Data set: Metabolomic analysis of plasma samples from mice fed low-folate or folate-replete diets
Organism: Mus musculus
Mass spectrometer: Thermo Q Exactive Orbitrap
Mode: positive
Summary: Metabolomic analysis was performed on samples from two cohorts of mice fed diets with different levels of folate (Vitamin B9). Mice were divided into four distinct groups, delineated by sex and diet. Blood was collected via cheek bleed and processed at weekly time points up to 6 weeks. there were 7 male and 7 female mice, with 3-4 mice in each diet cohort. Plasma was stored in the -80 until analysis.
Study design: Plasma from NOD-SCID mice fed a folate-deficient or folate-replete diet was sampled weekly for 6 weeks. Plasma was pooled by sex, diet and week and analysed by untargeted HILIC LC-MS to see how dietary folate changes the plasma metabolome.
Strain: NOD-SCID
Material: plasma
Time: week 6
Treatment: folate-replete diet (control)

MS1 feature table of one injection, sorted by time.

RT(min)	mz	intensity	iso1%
27.59	1090.812	8.9e4	-
27.59	1055.885	8.2e4	-
27.59	1089.905	1.4e5	-
27.59	1040.328	8.0e4	-
27.60	1092.154	1.1e5	85
27.60	1035.335	7.5e4	-
27.60	1042.078	1.2e5	-
27.60	1074.901	1.0e5	-
27.60	1088.277	8.3e4	-
27.61	1083.016	1.4e5	-
27.61	1089.400	1.3e5	-
27.61	1089.781	1.1e5	45
27.61	1091.282	9.8e4	84
27.61	1071.282	8.9e4	-
27.61	1097.410	7.7e4	-
27.61	1075.771	1.1e5	-
27.62	1091.659	1.5e5	-
27.62	1089.659	1.4e5	-
27.62	1066.120	8.4e4	-
27.62	1090.154	9.3e4	-
27.63	1069.659	1.0e5	-
27.63	1073.506	8.2e4	-
27.63	1091.534	1.1e5	72
27.63	1075.053	1.1e5	-
27.63	1015.311	1.0e5	-
27.64	1058.042	9.9e4	-
27.64	1035.126	1.1e5	-
27.64	1034.761	7.9e4	-
27.65	1049.334	8.9e4	-
27.65	1091.909	1.1e5	-
27.66	1038.417	8.6e4	-
27.66	1088.412	8.2e4	-
27.67	1047.615	7.7e4	-
27.68	1091.406	9.3e4	-
27.68	1092.038	7.6e4	-
27.68	1089.407	8.4e4	-
27.69	1092.640	8.5e4	-
27.73	1074.786	8.6e4	-
27.77	1089.526	9.2e4	-
